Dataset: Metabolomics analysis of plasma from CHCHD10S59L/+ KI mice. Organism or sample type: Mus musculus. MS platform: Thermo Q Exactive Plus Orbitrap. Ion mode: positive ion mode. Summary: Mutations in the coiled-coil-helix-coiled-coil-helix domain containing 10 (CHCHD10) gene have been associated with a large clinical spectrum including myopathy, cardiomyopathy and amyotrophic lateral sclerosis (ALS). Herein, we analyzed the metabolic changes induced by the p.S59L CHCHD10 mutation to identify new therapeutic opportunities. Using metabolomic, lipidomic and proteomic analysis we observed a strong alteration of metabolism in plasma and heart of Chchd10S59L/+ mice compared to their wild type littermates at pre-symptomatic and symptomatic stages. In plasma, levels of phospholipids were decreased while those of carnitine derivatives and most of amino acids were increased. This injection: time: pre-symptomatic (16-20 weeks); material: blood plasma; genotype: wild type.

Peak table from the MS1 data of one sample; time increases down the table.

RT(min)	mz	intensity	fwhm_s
2.36	222.122	8.9e5	4
2.37	240.132	1.0e6	7
2.38	130.160	4.1e5	33
2.38	173.129	3.2e5	4
2.38	245.150	2.0e6	3
2.38	293.096	6.6e5	6
2.38	403.243	5.5e5	8
2.39	300.203	1.2e6	5
2.39	254.148	1.1e6	3
2.39	200.238	8.8e5	15
2.39	194.116	6.3e5	3
2.39	402.186	3.3e5	5
2.39	228.124	2.6e5	3
2.39	283.176	1.7e6	5
2.39	152.057	5.0e5	6
2.40	378.165	1.7e6	10
2.40	264.121	1.5e6	3
2.40	233.064	4.2e5	4
2.40	528.852	2.7e5	5
2.40	264.109	1.2e6	5
2.40	236.138	1.0e6	4
2.40	267.132	7.9e5	3
2.40	509.285	3.8e5	6
2.41	252.121	3.9e5	3
2.41	468.227	3.2e5	3
2.41	246.098	2.6e5	3
2.41	170.118	1.1e6	9
2.41	418.225	1.1e6	9
2.41	252.132	6.5e5	3
2.42	153.091	3.3e5	7
2.42	67.055	3.1e5	3
2.42	390.222	1.5e6	10
2.42	166.073	8.4e5	5
2.42	99.000	3.6e5	2
2.42	252.171	3.5e5	8
2.42	172.089	3.4e5	4
2.42	135.081	2.8e5	5
2.43	467.238	6.2e5	6
2.43	257.114	4.6e5	5
2.43	182.063	1.0e6	7
2.43	359.190	7.9e5	9
2.43	416.202	7.3e5	5
2.43	298.116	6.0e5	5
2.43	578.871	5.0e5	3
2.43	315.192	4.8e5	4
2.43	138.011	3.7e5	6
2.43	116.062	3.4e5	3
2.43	327.033	3.2e5	7
2.43	421.227	3.2e5	2
2.43	271.202	3.2e5	4
2.43	149.941	3.1e5	4
2.43	128.951	2.8e5	16
2.44	391.206	1.2e6	13
2.44	233.983	1.1e6	11
2.44	191.044	9.9e5	8
2.44	165.028	9.5e5	8
2.44	141.010	8.9e5	8
2.44	490.819	8.0e5	69
2.44	128.062	7.9e5	6
2.44	167.008	7.5e5	7
2.44	459.232	7.5e5	12
2.44	389.227	5.8e5	6
2.44	393.231	3.0e5	16
2.44	508.829	3.0e5	9
2.44	421.925	2.8e5	1
2.44	235.072	2.7e5	3
2.44	151.031	9.1e5	3
2.44	138.995	8.1e5	8
2.44	141.959	6.8e5	19
2.44	453.228	4.3e5	3
2.44	154.967	3.9e5	9
2.44	89.039	3.1e5	4
2.44	377.228	1.1e6	6
2.44	115.054	8.7e5	6
2.44	168.039	8.1e5	7
2.44	129.070	5.1e5	7
2.44	314.197	5.0e5	5
2.44	666.888	3.0e5	6
2.44	205.057	2.8e5	9
2.45	165.047	1.2e6	7
2.45	131.930	1.2e6	7
2.45	244.080	1.1e6	10
2.45	228.088	1.1e6	8
2.45	527.851	6.2e5	24
2.45	138.092	5.6e5	4
2.45	547.086	3.2e5	7
2.45	391.243	3.2e5	7
2.45	176.953	2.9e5	3
2.45	383.117	2.9e5	5
2.45	361.186	2.8e5	8
2.45	165.011	2.0e6	7
2.45	174.954	8.6e5	6
2.45	190.050	6.2e5	6
2.45	368.426	5.2e5	2
2.45	270.967	3.3e5	6
2.45	153.028	2.8e5	9
2.46	133.927	4.8e5	5
2.46	451.032	3.2e5	6
2.46	217.061	2.6e5	4
2.46	143.086	4.7e5	5
2.46	549.085	4.4e5	7
2.46	275.994	4.4e5	9
2.46	405.222	3.6e5	5
2.46	394.208	3.3e5	8
2.46	401.227	3.1e5	10
2.46	551.083	2.8e5	6
2.46	275.009	2.8e5	7
2.47	208.071	1.7e6	8
2.47	67.055	3.2e5	2
2.47	378.231	2.8e5	6
2.47	204.057	1.2e6	9
2.47	219.027	4.2e5	5
2.47	167.044	3.3e5	6
2.47	270.182	3.2e5	9
2.47	155.975	3.0e5	7
2.48	153.070	5.4e5	7
2.48	154.078	3.8e5	6
2.48	415.206	3.4e5	11
2.48	248.084	3.2e5	6
2.48	443.238	5.0e5	28
2.48	211.062	4.2e5	4
2.48	158.099	2.8e5	4
2.48	333.200	2.6e5	4
2.48	106.087	1.9e6	8
2.48	128.016	1.7e6	8
2.48	224.120	1.5e6	2
2.48	330.199	1.2e6	10
2.48	151.031	9.1e5	5
2.48	226.118	5.3e5	2
2.48	483.233	3.9e5	12
2.48	140.992	3.4e5	6
2.48	127.039	2.8e5	7
2.49	471.269	1.4e6	18
2.49	88.076	1.2e6	1
2.49	213.984	5.3e5	5
2.49	374.191	5.1e5	12
2.49	180.087	1.3e6	5
2.49	139.988	6.7e5	10
2.49	342.141	5.7e5	3
2.49	413.227	4.9e5	14
2.49	195.993	3.6e5	12
2.49	97.029	3.2e5	6
2.49	143.008	3.1e5	8
2.49	67.055	3.0e5	4
2.49	416.017	2.7e5	5
2.49	165.983	2.7e5	10
2.50	162.076	1.3e6	15
2.50	144.983	9.7e5	14
2.50	392.211	8.9e5	10
2.50	113.964	5.7e5	9
2.50	274.979	5.3e5	4
2.50	283.112	5.1e5	6
2.50	146.981	4.7e5	12
2.50	154.991	4.6e5	6
2.50	174.957	4.5e5	6
2.50	304.006	4.5e5	3
2.50	516.300	3.6e5	7
2.50	169.978	3.4e5	11
2.50	85.029	6.1e5	6
2.50	332.197	4.8e5	3
2.51	198.098	1.2e6	4
2.51	402.016	8.6e5	4
2.51	145.050	7.7e5	4
2.51	404.017	7.7e5	4
2.51	480.279	5.4e5	8
2.51	221.166	5.3e5	7
2.51	401.020	3.7e5	3
2.51	177.047	3.4e5	7
2.51	331.203	3.3e5	9
2.51	406.012	3.3e5	4
2.51	98.513	3.0e5	6
2.51	329.006	2.9e5	12
2.51	346.196	2.8e5	8
2.51	206.979	2.8e5	5
2.51	223.995	6.5e5	5
2.51	264.980	4.4e5	3
2.51	110.021	4.3e5	5
2.51	414.017	4.1e5	4
2.51	353.169	2.7e5	5
2.52	294.004	1.6e6	8
2.52	512.253	3.9e5	3
2.52	410.053	3.6e5	3
2.52	80.050	3.3e5	8
2.52	215.972	2.9e5	4
2.52	262.979	1.8e6	4
2.52	269.089	6.5e5	3
2.52	271.166	5.9e5	5
2.52	372.038	2.9e5	6
2.52	141.984	2.7e5	11
2.52	138.043	7.9e5	4
2.52	187.226	4.8e5	11
2.52	414.047	4.6e5	7
2.52	224.175	3.8e5	5
2.52	261.982	3.1e5	4
2.52	120.081	2.7e5	7
2.52	528.345	2.6e5	4
2.53	420.235	5.5e5	5
2.53	378.221	4.4e5	7
2.53	147.092	2.8e5	3
2.53	227.079	5.5e5	2
